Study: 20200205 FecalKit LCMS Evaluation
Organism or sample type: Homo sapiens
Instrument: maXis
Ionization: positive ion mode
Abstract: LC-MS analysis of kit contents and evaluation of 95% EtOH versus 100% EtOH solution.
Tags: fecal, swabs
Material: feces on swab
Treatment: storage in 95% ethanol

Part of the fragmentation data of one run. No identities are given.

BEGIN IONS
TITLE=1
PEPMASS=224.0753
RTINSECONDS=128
164.0495 100
182.0617 84
224.0756 76
122.0356 40
206.0639 26
86.0652 8
179.0980 6
203.0383 6
202.0678 6
183.0656 5
207.0654 5
129.0818 5
130.0797 5
164.0789 5
206.0985 5
165.0501 5
161.0844 4
124.0144 4
168.9921 4
182.0061 4
188.0642 4
144.0589 4
END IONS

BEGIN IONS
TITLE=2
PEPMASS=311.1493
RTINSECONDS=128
311.1476 100
211.0897 15
309.1691 11
139.0157 11
193.0768 8
129.0781 7
120.0552 5
181.0297 5
149.0484 5
136.0523 4
99.0193 3
84.0505 3
112.0135 3
267.0832 3
309.1183 3
189.0524 3
134.0411 3
209.1154 3
293.1455 3
86.0663 3
212.0939 3
239.1004 3
END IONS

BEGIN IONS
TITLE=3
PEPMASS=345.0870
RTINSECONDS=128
123.0197 100
345.0893 45
187.0896 37
86.0659 34
223.0450 26
201.1063 19
116.0438 18
215.0858 18
229.0997 17
163.0148 15
247.1217 13
124.0248 12
89.0301 12
327.1881 12
343.0954 12
329.1058 10
129.0805 9
327.0742 9
133.0590 9
170.0378 9
325.1230 9
335.1931 9
END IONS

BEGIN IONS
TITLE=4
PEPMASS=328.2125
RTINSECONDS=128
215.1214 100
328.2142 79
229.1398 50
86.0651 27
210.0958 23
211.1267 18
164.0870 16
192.0873 15
197.1061 14
126.0675 13
216.1248 13
268.0770 13
311.1804 12
136.0500 11
326.1732 10
267.1213 10
285.1386 10
313.1171 10
84.0484 10
142.9795 10
239.1256 9
311.0969 9
END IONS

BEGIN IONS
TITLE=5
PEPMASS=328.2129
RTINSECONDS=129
328.2123 100
215.1236 96
229.1385 92
210.0952 87
116.0444 44
86.0654 26
136.0520 25
164.0865 24
280.1252 21
124.9643 20
320.1319 18
130.0805 18
230.1429 16
309.1672 16
140.0448 16
271.0433 16
129.0773 15
140.0832 15
187.0523 15
269.0690 14
308.1570 14
145.0406 14
END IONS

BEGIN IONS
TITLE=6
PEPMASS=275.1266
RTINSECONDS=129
275.1277 100
148.0517 19
132.0559 17
129.0796 16
133.0293 13
176.0530 12
178.0668 12
170.0422 10
258.1172 10
120.0535 10
159.0676 10
184.0754 10
167.0532 10
179.0537 9
154.0399 8
259.0898 7
101.0354 7
205.1260 7
130.0356 7
253.1171 6
171.1306 6
215.0840 6
END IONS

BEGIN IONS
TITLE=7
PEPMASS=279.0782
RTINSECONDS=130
279.0786 100
204.0262 25
124.0612 25
186.0132 20
155.9899 18
108.0172 10
92.0188 6
213.0968 5
86.0659 4
187.0133 3
205.0253 3
214.1034 2
136.0520 2
120.0550 1
156.9917 1
125.0636 1
215.1234 1
147.0681 1
187.0806 1
259.1238 1
109.0156 1
122.0512 1
END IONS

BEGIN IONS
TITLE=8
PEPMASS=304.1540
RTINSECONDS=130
159.0692 100
287.1284 96
304.1558 61
188.0537 57
132.0562 47
144.0567 42
288.1266 32
130.0403 31
170.0404 29
171.0902 22
205.0769 22
160.0741 19
115.0264 18
142.0421 17
302.0697 15
189.0523 15
302.1346 14
181.0670 14
302.1254 14
120.0530 11
118.0567 11
226.1019 11
END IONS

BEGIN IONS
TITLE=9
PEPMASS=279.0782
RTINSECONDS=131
279.0784 100
124.0614 20
204.0263 17
155.9893 16
186.0142 16
108.0165 6
92.0206 4
213.0964 4
125.0644 2
156.9920 1
122.0457 1
205.0302 1
214.0990 1
187.0179 1
188.0107 1
86.0658 1
END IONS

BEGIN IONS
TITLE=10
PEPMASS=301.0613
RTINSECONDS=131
301.0612 100
143.0968 8
284.0841 5
159.0677 5
86.0653 5
201.1084 5
130.0613 4
171.0928 4
228.0879 4
132.0585 3
299.0884 3
146.0420 2
291.1271 2
203.1182 2
243.0948 2
285.1130 2
286.1006 2
280.0722 2
243.0754 2
260.1544 2
255.1505 2
287.1378 2
END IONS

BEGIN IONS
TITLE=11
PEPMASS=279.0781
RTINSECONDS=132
279.0788 100
124.0614 22
204.0264 18
155.9889 17
186.0139 15
108.0168 6
92.0196 5
213.0974 4
205.0283 2
187.0185 2
156.9939 1
125.0638 1
122.0447 1
196.0678 1
214.1009 1
109.0206 1
123.0516 1
206.0246 1
END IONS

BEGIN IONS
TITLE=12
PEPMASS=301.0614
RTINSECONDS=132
301.0623 100
86.0668 4
226.0099 3
84.0511 3
201.1061 3
171.0923 2
188.0503 2
123.0141 2
159.0684 2
236.0070 2
205.0780 2
299.1798 2
218.0938 2
299.1019 2
81.0018 2
173.1186 2
285.0786 2
132.0560 2
239.0777 2
228.0888 2
286.0984 2
229.0832 2
END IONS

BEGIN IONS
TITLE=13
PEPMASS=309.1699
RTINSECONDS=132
309.1692 100
209.1116 21
307.1526 6
147.0680 5
136.0507 3
135.0666 3
116.0417 3
86.0675 3
264.0956 2
120.0553 2
196.0805 2
109.0505 2
210.1124 2
195.0502 2
245.0705 2
84.0512 1
101.0269 1
150.0317 1
83.0156 1
227.1125 1
231.0864 1
275.3161 1
END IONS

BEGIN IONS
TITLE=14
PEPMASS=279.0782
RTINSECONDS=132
279.0782 100
124.0613 22
204.0255 18
155.9894 18
186.0139 18
92.0200 6
108.0166 6
213.0967 4
125.0647 2
187.0154 2
109.0200 1
122.0458 1
205.0296 1
156.9925 1
93.0237 1
86.0672 1
188.0104 1
233.1502 1
123.0497 1
END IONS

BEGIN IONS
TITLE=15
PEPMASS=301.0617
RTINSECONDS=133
301.0616 100
86.0646 10
134.0378 5
142.0634 5
132.0773 5
299.1563 4
144.0591 4
283.0916 3
156.1154 3
118.0599 3
197.1130 3
282.1114 3
120.0532 3
136.0519 3
188.0487 3
110.0450 3
145.0386 3
271.1076 3
299.1064 3
180.0854 3
244.0957 2
239.0599 2
END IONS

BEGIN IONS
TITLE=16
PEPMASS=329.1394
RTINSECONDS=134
136.0519 100
329.1408 15
327.1245 8
120.0558 7
137.0533 7
215.1216 7
119.0234 7
166.0651 6
86.0672 5
229.1411 4
221.0287 4
132.0782 3
169.1135 3
281.0692 3
172.0755 2
239.0596 2
211.1259 2
327.1720 2
213.1431 2
130.0633 2
182.0631 2
206.0597 2
END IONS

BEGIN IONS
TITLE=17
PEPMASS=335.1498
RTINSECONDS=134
335.1503 100
235.0915 27
135.0305 5
86.0654 3
120.0567 3
333.1802 3
236.0961 3
101.0318 2
261.1411 2
215.1231 2
333.1177 2
129.0754 2
133.0354 2
221.0627 2
317.1306 2
130.9738 2
318.1318 2
227.0970 2
289.0572 2
218.0674 1
326.1468 1
136.0522 1
END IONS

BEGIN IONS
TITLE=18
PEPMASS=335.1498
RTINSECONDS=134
335.1509 100
235.0932 26
135.0290 7
136.0346 5
129.0767 5
229.1451 4
84.0505 4
236.0969 4
86.0665 3
173.0495 3
180.0851 3
233.0641 3
333.1401 3
199.0592 3
224.0867 3
333.0960 3
231.1013 3
184.0340 2
188.0725 2
234.1358 2
192.1201 2
101.0415 2
END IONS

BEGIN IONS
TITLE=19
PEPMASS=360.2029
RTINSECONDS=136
229.1023 100
201.1064 61
360.2021 57
243.1174 42
213.1452 37
120.0561 35
102.0263 34
247.0965 34
132.0786 33
86.0653 33
185.1448 26
136.0530 25
116.0452 24
143.1006 23
358.1667 23
358.1289 23
167.0608 22
231.1562 22
147.0906 20
358.6856 19
84.0482 19
177.0266 19
END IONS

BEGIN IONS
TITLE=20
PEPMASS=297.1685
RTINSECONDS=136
297.1688 100
104.0250 8
86.0654 7
120.0566 7
197.1147 4
110.0456 4
295.1483 4
267.1527 4
180.0814 3
177.0410 3
121.0566 3
116.0453 3
148.0528 3
275.1427 3
270.0582 3
100.0510 3
166.0671 3
257.0525 3
263.0752 2
85.0529 2
104.0054 2
170.0411 2
END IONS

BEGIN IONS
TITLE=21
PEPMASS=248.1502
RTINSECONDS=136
248.1496 100
148.0882 13
147.0685 8
124.0593 8
120.0558 7
204.0807 7
232.0904 6
117.0444 5
112.0625 5
86.0710 5
218.0996 4
101.0296 4
235.9483 4
121.0409 4
186.0344 4
139.0310 4
163.0176 4
177.9965 4
189.9992 4
198.9392 4
203.0979 4
144.0406 4
END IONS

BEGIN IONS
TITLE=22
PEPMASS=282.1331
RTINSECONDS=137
282.1328 100
204.0969 18
264.1202 16
84.0505 12
119.0339 12
205.0932 10
193.0716 9
207.0782 8
86.0652 8
222.1038 8
110.0333 7
215.0683 7
274.1254 6
136.0512 6
130.0317 6
224.1155 6
166.0625 6
190.0745 6
261.1591 6
177.1169 5
231.2060 5
165.0818 5
END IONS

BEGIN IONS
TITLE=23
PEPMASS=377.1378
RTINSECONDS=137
377.1372 100
243.0713 26
172.0654 8
198.0482 8
244.0762 4
200.0643 3
375.1431 3
159.0688 2
86.0652 2
359.1206 2
99.0157 2
233.1490 2
120.0562 1
129.0763 1
340.1771 1
375.2033 1
132.0517 1
123.0179 1
321.1115 1
375.1014 1
117.0302 1
216.0615 1
END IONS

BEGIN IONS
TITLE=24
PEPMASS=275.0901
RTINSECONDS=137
275.0897 100
215.0643 68
216.0690 27
229.0803 19
257.0809 15
199.0695 12
257.1157 11
84.0494 10
130.0610 10
140.0499 9
86.0670 9
120.0570 8
200.0389 8
112.0480 7
230.0843 6
135.0264 6
188.0527 6
85.0327 6
199.0235 5
217.0814 5
184.0442 5
214.0691 5
END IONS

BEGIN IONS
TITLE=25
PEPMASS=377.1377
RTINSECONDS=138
377.1379 100
243.0725 33
172.0660 9
198.0473 5
244.0762 4
200.0641 2
216.0619 2
359.1279 2
233.1488 2
120.0535 2
226.0445 1
159.0703 1
375.1851 1
99.0142 1
245.0816 1
117.0263 1
116.0450 1
235.1283 1
247.0587 1
341.1172 1
81.0021 1
170.0503 1
END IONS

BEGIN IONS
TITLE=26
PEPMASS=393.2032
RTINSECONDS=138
393.2025 100
279.1211 9
213.1403 5
86.0653 3
211.1277 3
185.1470 3
391.2047 2
136.0507 2
391.1722 2
229.1048 2
201.1034 2
391.1420 2
280.1262 2
120.0558 2
182.0632 2
166.0654 1
116.0454 1
217.1169 1
160.0510 1
304.1183 1
244.0854 1
289.1395 1
END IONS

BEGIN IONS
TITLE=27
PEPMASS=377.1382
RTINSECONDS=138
377.1380 100
243.0715 23
172.0664 8
198.0479 5
244.0757 4
233.1472 4
375.1944 3
120.0510 2
116.0436 2
375.1538 2
86.0664 2
197.1147 2
117.0302 2
261.1414 1
75.0138 1
170.0480 1
341.0911 1
343.1506 1
159.0664 1
217.0629 1
336.0619 1
360.1543 1
END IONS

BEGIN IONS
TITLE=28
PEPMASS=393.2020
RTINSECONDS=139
393.2022 100
279.1193 22
213.1416 12
86.0648 11
185.1452 9
391.1658 6
136.0523 6
347.1481 4
182.0594 4
212.1319 4
295.1592 4
249.1492 3
237.0768 3
119.0217 3
263.1255 3
120.0552 3
87.0733 3
183.9935 3
201.1050 3
129.0797 2
163.0389 2
170.0402 2
END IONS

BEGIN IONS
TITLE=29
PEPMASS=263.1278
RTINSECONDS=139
86.0661 100
263.1274 76
150.0352 15
87.0685 9
247.0841 7
163.0659 5
247.0551 5
139.0617 4
120.0546 4
246.0620 4
217.0735 4
200.0501 4
185.0390 4
203.9029 4
203.0532 4
239.0622 4
234.1086 4
149.0499 3
158.0673 3
136.0549 3
246.8580 3
162.0668 3
END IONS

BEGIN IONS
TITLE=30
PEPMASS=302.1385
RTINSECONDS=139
159.0698 100
285.1131 58
302.1410 52
86.0658 34
130.0398 24
132.0545 24
170.0372 21
286.1125 20
116.0430 17
300.1682 16
300.1141 12
160.0720 12
144.0579 11
117.0372 10
107.0223 10
257.1090 10
144.1138 9
144.0784 8
171.0797 8
258.1285 8
284.0831 8
183.0450 8
END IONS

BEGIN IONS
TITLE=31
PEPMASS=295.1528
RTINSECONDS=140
136.0515 100
295.1536 34
119.0228 13
84.0483 9
293.1819 9
137.0558 8
132.0804 7
277.1119 6
86.0656 6
203.0513 6
120.0551 5
262.0963 5
249.1432 5
278.1234 4
248.1269 4
91.0225 4
173.1089 4
116.0457 4
235.0894 4
293.0972 4
282.0966 4
121.0371 4
END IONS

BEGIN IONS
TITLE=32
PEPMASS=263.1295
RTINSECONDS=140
86.0660 100
261.1165 15
84.0499 14
163.0679 12
176.0570 12
190.0687 12
148.0462 12
140.9974 12
116.0442 11
127.0951 11
120.0557 11
202.0749 11
132.0747 10
128.0318 10
87.0665 9
203.0896 9
223.0787 9
231.1192 9
189.0738 9
255.1158 9
135.0574 9
155.0109 9
END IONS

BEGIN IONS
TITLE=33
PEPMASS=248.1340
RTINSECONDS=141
118.0604 100
248.1368 43
230.1253 20
202.0893 13
184.0761 11
203.0877 8
102.0267 6
119.0631 5
116.0075 5
124.0536 4
174.0960 4
160.0752 4
95.0206 4
201.0376 4
224.0283 4
166.9609 3
128.0454 3
191.0859 3
142.0635 3
231.1277 3
141.0165 3
185.0788 3
END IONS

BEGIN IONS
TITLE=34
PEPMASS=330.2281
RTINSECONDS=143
199.1258 100
171.1282 70
173.1078 26
201.1080 21
110.0431 11
200.1290 11
231.1554 10
328.1956 9
86.0652 9
128.0826 7
328.1596 7
187.0641 6
194.0942 6
201.0429 6
230.1343 6
251.1355 5
215.1199 5
295.0957 5
328.1132 5
143.1292 5
299.0638 5
232.1553 4
END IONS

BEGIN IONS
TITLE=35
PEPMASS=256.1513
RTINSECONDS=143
256.1512 100
238.1390 60
210.1407 12
239.1435 10
168.1167 10
186.1289 7
176.0495 6
212.0518 6
204.0334 4
140.1196 4
202.0298 3
246.0933 3
240.1061 2
169.1218 2
254.1205 2
194.0957 2
210.0975 2
137.9937 2
211.1353 2
241.0519 2
114.1049 2
173.0441 2
END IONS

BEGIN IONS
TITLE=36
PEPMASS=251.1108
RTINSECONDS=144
251.1112 100
236.0744 9
86.0647 9
152.0467 8
210.0907 6
177.0039 5
134.0334 4
107.0575 4
191.0130 4
121.0592 4
227.0863 3
192.0369 3
120.0517 3
235.1491 2
220.0749 2
229.0335 2
237.1268 2
202.0184 2
234.0601 2
189.0325 2
221.0972 2
202.0388 2
END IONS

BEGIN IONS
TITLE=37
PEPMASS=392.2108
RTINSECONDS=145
229.1389 100
392.2115 92
136.0518 28
273.1086 23
233.1179 23
120.0543 22
261.1108 19
390.2000 18
173.0697 15
173.0544 12
230.1437 11
183.1292 10
171.0938 10
201.1031 9
86.0656 9
245.1138 9
229.1028 8
129.0760 8
291.1137 8
375.1417 8
277.1026 8
116.0450 7
END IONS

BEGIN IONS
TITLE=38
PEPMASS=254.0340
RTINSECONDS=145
236.0222 100
254.0340 95
236.0760 57
177.0026 29
190.0145 16
237.0797 12
120.0540 12
194.0083 12
175.9948 9
147.0929 8
84.0489 7
182.0055 7
130.0610 7
221.0144 7
154.1097 6
139.0508 6
223.1148 6
166.0804 5
216.0854 5
219.0204 5
141.0014 5
238.1470 5
END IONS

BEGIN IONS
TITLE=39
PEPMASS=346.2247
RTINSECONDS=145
187.1245 100
215.1214 58
86.0654 21
188.1266 12
116.0452 10
142.0995 9
216.1256 8
346.2240 7
344.1523 7
84.0509 5
141.0793 4
123.0227 4
187.0634 4
253.0694 4
101.0425 4
329.1070 4
120.0546 3
285.0602 3
288.1104 3
232.0711 3
139.0152 3
191.0544 3
END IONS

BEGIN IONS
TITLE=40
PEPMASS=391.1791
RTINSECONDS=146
391.1791 100
273.1093 20
245.1119 4
173.0496 4
291.1210 3
136.0513 3
274.1123 2
229.1378 2
227.0985 2
389.1682 2
186.0577 1
129.0739 1
261.0831 1
233.0831 1
153.0499 1
120.0540 1
233.1124 1
174.0582 1
145.0535 1
389.2085 1
171.0919 1
246.1178 1
END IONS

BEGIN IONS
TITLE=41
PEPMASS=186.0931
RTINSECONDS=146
126.0660 100
186.0931 98
140.0848 10
83.0549 8
127.0708 5
163.0910 5
98.0646 4
175.0272 4
114.9461 3
171.0219 3
99.0336 3
151.0269 3
93.9980 3
130.9666 3
140.9953 3
181.9330 3
175.0566 3
84.9290 3
83.0205 3
149.0703 3
168.0804 3
81.0387 2
END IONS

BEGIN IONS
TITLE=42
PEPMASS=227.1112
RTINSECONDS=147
121.0751 100
227.1115 65
191.0865 52
209.0999 47
181.1029 30
149.0725 25
163.0895 21
180.0813 16
145.0776 12
167.0846 7
135.0934 7
182.1085 6
150.0778 6
126.0313 5
174.0040 5
131.0564 5
136.0988 4
210.1021 4
122.0788 4
107.0564 4
198.9958 4
208.1295 4
END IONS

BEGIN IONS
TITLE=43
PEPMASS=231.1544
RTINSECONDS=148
231.1552 100
86.0659 55
132.0772 33
135.0930 14
195.1207 9
185.1457 4
87.0684 2
107.0584 2
133.0743 2
204.1042 2
186.1508 2
217.0206 2
196.1225 2
195.0141 2
215.1699 2
156.9839 2
213.1414 2
153.0290 2
135.1492 2
211.0366 2
81.0054 1
159.0758 1
END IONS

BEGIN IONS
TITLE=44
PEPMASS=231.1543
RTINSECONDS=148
231.1538 100
86.0660 49
135.0922 36
132.0771 18
195.1184 17
185.1457 14
133.0772 6
177.1085 5
178.1093 5
213.1370 4
136.0935 4
212.1192 3
194.1087 3
87.0695 3
214.1335 3
186.1546 2
196.1260 2
134.0824 2
152.0130 2
203.1611 2
149.1080 2
162.9985 2
END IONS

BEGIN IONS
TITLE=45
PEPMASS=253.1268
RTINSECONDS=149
253.1281 100
236.0276 6
84.0482 4
213.0271 4
162.0723 4
206.0612 4
235.0952 4
217.0860 3
121.0597 3
236.1291 3
235.0496 3
163.0531 3
231.0401 3
242.1522 3
153.0063 3
232.1218 2
175.0130 2
211.0323 2
236.0544 2
229.0146 2
165.0814 2
149.0374 2
END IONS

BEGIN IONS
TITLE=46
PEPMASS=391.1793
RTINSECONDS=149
391.1792 100
273.1106 24
245.1131 5
173.0506 5
291.1233 4
229.1389 3
389.1744 3
274.1135 3
136.0502 2
389.1379 2
86.0653 2
145.0511 2
101.0298 1
223.0898 1
129.0793 1
263.1381 1
246.1149 1
120.0540 1
205.0809 1
177.0502 1
276.1217 1
261.1093 1
END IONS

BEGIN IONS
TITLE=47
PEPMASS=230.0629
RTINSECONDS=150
230.0629 100
211.1157 33
135.0926 20
151.0891 12
133.0774 11
86.0662 10
193.1009 10
212.1203 8
160.1175 5
157.1143 4
195.1215 3
155.0474 3
147.0943 3
152.0919 3
206.0262 3
109.0378 3
128.0580 3
165.0425 3
173.0685 3
136.9938 2
119.0611 2
226.9872 2
END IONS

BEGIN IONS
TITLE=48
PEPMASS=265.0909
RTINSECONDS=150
265.0919 100
84.0497 13
164.0866 11
247.1329 11
86.0676 10
178.1039 9
203.0614 8
234.0926 7
219.0467 7
221.0628 7
249.0835 7
123.0705 6
197.1140 6
111.0095 5
185.0676 5
235.0918 5
139.0611 4
242.0468 4
126.0007 4
224.0588 4
143.9914 4
171.0622 4
END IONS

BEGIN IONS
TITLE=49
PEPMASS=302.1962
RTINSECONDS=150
143.0939 100
86.0658 58
171.0929 57
302.2003 16
144.0965 14
189.1016 11
284.0753 9
132.0785 7
133.0819 7
241.0704 7
84.0483 7
87.0688 7
271.0634 5
202.0751 5
198.0723 5
285.0655 5
110.0429 5
172.0915 5
177.0893 5
285.1214 5
283.1793 4
259.1776 4
END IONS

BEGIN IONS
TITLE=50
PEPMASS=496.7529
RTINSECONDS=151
86.0660 100
227.1594 77
199.1633 57
496.7498 54
342.1961 26
120.0559 16
187.0872 15
87.0703 15
495.2133 15
494.2216 14
200.1674 13
237.1144 11
266.1199 10
229.1357 10
116.0420 10
286.1698 9
118.0622 9
182.0580 8
477.1756 8
261.1239 8
440.2186 8
488.2425 8
END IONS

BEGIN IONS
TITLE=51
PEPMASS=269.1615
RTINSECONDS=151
269.1635 100
120.0553 26
251.1469 26
135.0542 25
267.1568 25
247.0857 23
137.0357 23
86.0649 21
112.0849 21
217.0502 20
132.0514 19
185.0843 19
138.0736 17
248.1534 17
190.0876 16
119.0281 16
132.0309 16
154.9830 16
191.0476 16
230.0448 16
150.0651 16
169.9956 16
END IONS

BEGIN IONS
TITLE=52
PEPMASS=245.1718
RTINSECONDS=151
146.0951 100
245.1705 61
86.0667 21
171.1322 19
147.0995 14
169.0133 12
133.0075 12
227.1129 11
152.0409 10
132.0802 10
203.0357 9
195.0437 9
202.1059 9
212.0491 9
229.0909 9
152.0917 9
208.0889 9
148.9879 9
225.9838 8
233.0212 8
200.0528 8
154.0372 8
END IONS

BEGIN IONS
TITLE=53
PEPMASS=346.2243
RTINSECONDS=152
187.1240 100
215.1211 86
86.0662 40
309.0668 29
346.2234 28
233.1367 25
267.0517 22
344.1528 21
310.0667 19
136.9993 17
180.0824 16
239.0530 15
132.0767 15
142.1012 13
268.0578 12
245.1684 10
249.0406 10
131.0264 9
188.1284 9
328.1621 8
189.0482 8
220.0825 8
END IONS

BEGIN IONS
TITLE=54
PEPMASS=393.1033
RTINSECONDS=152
393.1057 100
136.0519 80
263.1278 76
184.0238 55
277.1429 37
235.1268 34
391.1804 30
391.1403 29
120.0545 29
86.0652 27
84.0523 22
233.1169 22
124.0495 21
295.1514 20
132.0760 19
111.0176 18
277.1049 17
376.1365 16
151.0249 16
200.1205 16
249.1094 15
375.0854 15
END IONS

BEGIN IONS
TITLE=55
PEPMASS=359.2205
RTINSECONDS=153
200.1218 100
228.1184 84
86.0665 43
342.1344 21
359.2189 15
245.1722 13
155.0971 13
232.1044 12
201.1046 12
229.1034 12
215.1235 12
141.0802 11
309.0651 10
342.1931 10
213.1081 10
129.0762 8
357.1704 8
183.0933 7
217.1160 7
132.0791 7
357.1385 7
177.0456 7
END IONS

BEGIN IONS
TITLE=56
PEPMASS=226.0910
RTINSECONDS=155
166.0655 100
226.0927 35
184.0770 16
167.0678 6
120.0538 5
208.0809 4
126.0272 4
207.0533 3
91.0233 3
83.0535 2
145.0736 2
216.0440 2
END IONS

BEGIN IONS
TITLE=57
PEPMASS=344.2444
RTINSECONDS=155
86.0660 100
199.1629 60
215.1220 47
227.1586 44
185.1456 40
213.1426 38
233.1338 26
231.1588 21
344.2437 20
183.1312 15
229.1429 14
118.0599 13
188.0494 13
187.1255 11
342.1095 11
257.0811 11
251.0541 10
180.0811 10
159.0739 10
197.0539 10
342.2431 9
116.0469 9
END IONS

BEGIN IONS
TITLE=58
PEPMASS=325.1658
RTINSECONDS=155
182.0617 100
164.0490 46
136.0506 14
323.1873 13
126.0661 10
325.1694 6
86.0670 6
183.0641 4
120.0541 3
165.0545 3
323.1021 2
END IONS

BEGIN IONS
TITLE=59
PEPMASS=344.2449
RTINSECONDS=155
86.0658 100
185.1435 85
213.1426 61
229.1382 46
227.1639 31
199.1613 27
342.2310 27
183.1307 17
120.0564 14
342.1209 14
344.2405 14
211.1252 13
230.1476 12
265.0775 11
245.1650 10
187.1226 9
342.0923 8
151.0159 8
196.0789 8
300.1069 8
231.1556 7
327.1197 7
END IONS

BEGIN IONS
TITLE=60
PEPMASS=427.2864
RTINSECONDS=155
215.1221 100
229.1360 12
216.1276 11
427.2837 7
86.0659 7
425.1947 7
185.1440 7
425.1593 6
120.0541 5
213.1404 4
136.0535 4
259.0806 3
132.0763 3
288.1093 3
260.0843 3
118.0601 3
279.1217 3
230.1393 3
261.1103 3
251.1378 2
205.0767 2
331.1644 2
END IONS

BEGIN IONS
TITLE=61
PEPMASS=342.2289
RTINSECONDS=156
229.1393 100
342.2290 93
86.0662 45
213.1427 30
211.1259 26
185.1443 21
230.1427 14
183.1333 13
134.0726 8
116.0456 8
84.0501 7
340.1456 5
173.1068 5
120.0562 5
104.0305 5
245.1767 4
199.0663 4
324.2165 4
151.0742 4
166.0647 4
296.1678 4
135.0788 4
END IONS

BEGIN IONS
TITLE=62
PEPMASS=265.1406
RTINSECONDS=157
166.0640 100
265.1408 84
207.0957 38
165.0816 33
120.0545 29
225.1061 12
84.0497 10
167.0717 10
86.0654 7
175.1042 7
116.0454 6
219.1341 6
253.0967 5
104.0244 5
245.0387 4
160.0218 4
219.0915 4
233.0001 4
254.0698 4
185.1140 4
79.0256 4
218.0975 4
END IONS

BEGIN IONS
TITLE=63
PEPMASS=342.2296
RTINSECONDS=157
229.1385 100
342.2293 81
213.1420 36
185.1457 35
86.0666 34
211.1289 19
230.1442 13
183.1283 11
227.1643 8
340.1486 7
134.0716 7
132.0773 7
199.1597 6
180.0495 5
340.1098 5
213.1047 5
325.1217 5
340.1791 5
147.0912 4
141.0814 4
184.0882 4
226.0379 4
END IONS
